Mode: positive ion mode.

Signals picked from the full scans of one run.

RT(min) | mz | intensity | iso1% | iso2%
17.02 | 957.542 | 9.4e1 | 55 | -
17.04 | 406.320 | 6.5e2 | 23 | -
17.04 | 340.357 | 2.8e2 | - | -
17.04 | 322.314 | 2.5e2 | - | -
17.04 | 228.193 | 2.5e2 | - | -
17.04 | 266.169 | 1.7e2 | 23 | -
17.05 | 675.660 | 5.1e3 | 46 | 11
17.05 | 339.320 | 2.5e3 | - | -
17.05 | 338.875 | 2.1e3 | - | -
17.05 | 321.306 | 9.5e2 | - | -
17.05 | 959.553 | 6.3e2 | 58 | -
17.05 | 338.610 | 5.4e2 | - | -
17.05 | 954.600 | 2.4e2 | 50 | 21
17.06 | 312.321 | 5.6e2 | 21 | -
17.12 | 580.564 | 1.0e2 | - | -
17.14 | 636.622 | 9.6e1 | 56 | -
17.15 | 606.584 | 1.1e2 | 61 | -
17.15 | 620.595 | 1.0e2 | - | -
17.15 | 592.563 | 1.0e2 | - | -
17.19 | 622.612 | 1.0e2 | - | -
17.20 | 594.586 | 1.0e2 | - | -
17.20 | 636.619 | 9.6e1 | - | -
17.22 | 648.624 | 9.5e1 | - | -
17.23 | 620.591 | 1.0e2 | - | -
17.24 | 634.610 | 1.0e2 | - | -
17.25 | 594.578 | 9.5e1 | - | -
17.25 | 606.576 | 9.4e1 | - | -
17.31 | 750.509 | 1.8e3 | 50 | 14
17.31 | 708.499 | 1.0e3 | 50 | 13
17.31 | 764.521 | 9.5e2 | 47 | 13
17.31 | 685.425 | 6.8e2 | 48 | -
17.31 | 694.486 | 6.4e2 | 47 | 14
17.31 | 663.443 | 5.5e2 | 46 | 13
17.31 | 742.483 | 3.0e2 | 55 | 19
17.31 | 747.515 | 1.8e2 | 56 | -
17.31 | 680.469 | 1.5e2 | 42 | -
17.31 | 736.531 | 1.3e2 | 58 | -
17.32 | 763.505 | 5.5e2 | - | -
17.38 | 610.610 | 9.1e1 | - | -
17.39 | 632.597 | 9.3e1 | - | -
17.39 | 578.550 | 9.3e1 | 59 | -
17.42 | 648.622 | 1.0e2 | - | -
17.44 | 634.610 | 9.9e1 | - | -
17.46 | 608.594 | 1.2e2 | - | -
17.46 | 594.580 | 9.9e1 | - | -
17.50 | 797.503 | 1.5e3 | 46 | 14
17.50 | 792.551 | 4.0e2 | 53 | 18
17.50 | 771.454 | 2.0e2 | 41 | -
17.50 | 813.478 | 1.4e2 | - | -
17.50 | 731.427 | 1.2e2 | 45 | -
17.50 | 691.396 | 9.6e1 | - | -
17.53 | 622.607 | 1.2e2 | - | -
17.58 | 100.111 | 2.3e2 | - | -
17.58 | 201.230 | 1.0e2 | - | -
17.59 | 144.979 | 4.5e2 | - | -
17.60 | 171.182 | 2.9e2 | - | -
17.60 | 146.980 | 2.2e2 | - | -
17.69 | 594.580 | 9.2e1 | - | -
17.71 | 648.621 | 9.2e1 | - | -
17.74 | 636.625 | 9.1e1 | - | -
17.76 | 606.582 | 9.9e1 | - | -
17.76 | 594.584 | 9.4e1 | - | -
17.77 | 646.607 | 9.9e1 | - | -
17.78 | 634.611 | 9.4e1 | - | -
17.79 | 146.979 | 2.7e2 | 6 | -
17.79 | 103.956 | 1.7e2 | - | -
17.79 | 338.341 | 9.5e1 | - | -
17.79 | 105.953 | 9.3e1 | - | -
17.81 | 490.806 | 1.1e3 | - | -
17.81 | 494.804 | 3.8e2 | - | -
17.81 | 486.815 | 2.6e2 | 22 | -
17.81 | 451.787 | 2.0e2 | - | -
17.81 | 458.820 | 1.5e2 | - | -
17.82 | 149.953 | 3.0e2 | - | -
17.82 | 151.951 | 1.8e2 | - | -
17.83 | 182.966 | 3.0e2 | - | -
17.83 | 270.889 | 9.1e1 | - | -
17.83 | 243.884 | 2.0e2 | - | -
17.83 | 303.884 | 1.1e2 | - | -
17.83 | 284.908 | 9.1e1 | - | -
17.84 | 242.888 | 1.0e2 | - | -
17.87 | 241.881 | 4.7e2 | 23 | -
17.88 | 213.887 | 9.4e1 | - | -
17.88 | 172.959 | 9.8e1 | - | -
17.89 | 172.955 | 9.7e1 | - | -
17.92 | 158.958 | 4.6e2 | - | -
17.94 | 128.951 | 1.9e2 | - | -
17.94 | 182.980 | 1.8e2 | - | -
17.94 | 303.883 | 9.8e1 | - | -
17.95 | 130.965 | 2.8e2 | - | -
17.99 | 154.989 | 1.7e2 | - | -
17.99 | 111.978 | 1.2e2 | - | -
18.00 | 110.017 | 2.0e2 | - | -
18.00 | 258.884 | 1.9e2 | - | -
18.03 | 113.959 | 6.1e2 | - | -
18.11 | 287.887 | 1.0e2 | - | -
18.15 | 141.954 | 6.6e2 | - | -
18.15 | 287.892 | 9.8e1 | - | -
18.16 | 246.861 | 1.8e2 | 13 | -
